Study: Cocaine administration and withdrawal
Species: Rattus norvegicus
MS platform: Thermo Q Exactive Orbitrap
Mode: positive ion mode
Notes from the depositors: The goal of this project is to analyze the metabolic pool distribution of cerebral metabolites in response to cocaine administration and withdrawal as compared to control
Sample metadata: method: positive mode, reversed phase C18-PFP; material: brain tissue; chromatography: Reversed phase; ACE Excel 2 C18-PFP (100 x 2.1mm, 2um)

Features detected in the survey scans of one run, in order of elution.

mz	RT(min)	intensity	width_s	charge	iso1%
723.6	3.14	2.9e4	5	-	-
849.4	3.14	2.8e4	9	-	-
298.3	3.14	2.8e4	2	-	-
872.7	3.14	2.7e4	3	-	-
283.9	3.14	1.2e5	2	-	-
921.2	3.14	1.1e5	3	-	-
734.1	3.14	8.7e4	2	1	41
805.1	3.14	7.9e4	3	-	-
448.6	3.14	7.2e4	1	-	-
733.4	3.14	6.4e4	3	-	-
779.9	3.14	5.6e4	2	1	63
934.6	3.14	5.5e4	1	-	-
348.1	3.14	5.3e4	2	-	-
785.5	3.14	5.0e4	2	-	-
751.0	3.14	4.8e4	4	-	-
827.0	3.14	4.4e4	6	1	64
890.3	3.14	4.1e4	2	-	-
277.1	3.14	4.0e4	2	-	-
482.7	3.14	4.0e4	2	-	-
868.8	3.14	3.9e4	3	-	-
882.2	3.14	3.7e4	3	-	-
878.1	3.14	3.5e4	5	-	-
864.4	3.14	3.4e4	2	-	-
875.6	3.14	3.3e4	3	-	-
906.4	3.14	3.2e4	3	-	-
380.2	3.14	3.1e4	10	-	-
709.5	3.14	3.1e4	4	1	48
850.4	3.14	3.0e4	6	-	-
327.2	3.14	2.9e4	2	-	-
138.3	3.15	1.2e5	2	-	-
455.0	3.15	1.0e5	2	-	-
774.0	3.15	8.4e4	3	-	-
694.7	3.15	6.6e4	4	-	-
702.3	3.15	6.4e4	2	-	-
695.4	3.15	5.9e4	3	1	56
692.5	3.15	5.8e4	4	1	40
769.5	3.15	5.6e4	3	-	-
747.3	3.15	5.4e4	5	-	-
810.0	3.15	5.3e4	3	-	-
155.1	3.15	4.9e4	32	-	-
759.9	3.15	4.6e4	5	-	-
822.2	3.15	4.2e4	5	-	-
834.8	3.15	4.0e4	4	1	83
454.4	3.15	3.9e4	2	-	-
565.0	3.15	3.9e4	3	-	-
273.1	3.15	3.1e4	2	-	-
668.3	3.15	3.0e4	4	-	-
876.2	3.15	2.9e4	4	-	-
891.9	3.15	2.9e4	4	-	-
699.9	3.15	2.8e4	2	-	-
607.9	3.15	2.7e4	10	-	-
972.5	3.15	2.6e4	2	-	-
791.2	3.15	2.6e4	5	-	-
908.7	3.16	7.9e4	3	1	46
773.3	3.16	7.7e4	4	-	-
748.5	3.16	6.7e4	2	-	-
926.1	3.16	5.9e4	4	-	-
502.2	3.16	5.2e4	2	-	-
506.1	3.16	4.9e4	3	-	-
925.7	3.16	4.6e4	4	-	-
293.1	3.16	4.6e4	2	1	30
346.2	3.16	3.5e4	2	-	-
799.8	3.16	3.4e4	3	-	-
953.7	3.16	3.2e4	4	-	-
963.2	3.16	2.9e4	3	-	-
632.9	3.16	2.6e4	4	-	-
992.0	3.16	2.6e4	6	-	-
597.1	3.16	1.3e5	3	1	17
606.0	3.16	8.8e4	3	-	-
908.3	3.16	4.9e4	4	-	-
188.1	3.16	4.7e4	9	-	-
304.2	3.16	4.2e4	2	-	-
733.0	3.17	3.3e4	4	-	-
159.1	3.17	3.0e4	23	-	-
844.7	3.17	2.7e4	3	-	-
708.8	3.17	2.5e4	7	-	-
634.0	3.17	2.5e4	4	-	-
583.5	3.18	4.8e4	2	-	-
754.4	3.18	3.8e4	6	-	-
725.9	3.18	3.3e4	6	-	-
736.5	3.18	8.8e4	3	-	-
228.1	3.18	3.7e4	4	-	-
233.3	3.18	2.7e4	7	-	-
583.3	3.19	1.0e5	3	-	-
839.6	3.19	6.4e4	2	1	28
961.1	3.19	6.3e4	2	-	-
688.4	3.19	3.4e4	6	-	-
725.2	3.19	3.1e4	6	-	-
603.1	3.19	2.6e4	6	-	-
732.0	3.19	2.5e4	4	-	-
359.3	3.20	4.6e4	2	-	-
479.3	3.20	3.9e4	2	-	-
525.5	3.20	3.8e4	2	1	26
124.2	3.20	3.1e4	20	-	-
983.0	3.20	2.7e4	3	-	-
901.3	3.20	6.0e4	4	-	-
721.2	3.20	5.1e4	2	-	-
503.2	3.20	3.7e4	2	1	31
890.6	3.20	3.0e4	3	1	70
912.3	3.20	2.9e4	2	-	-
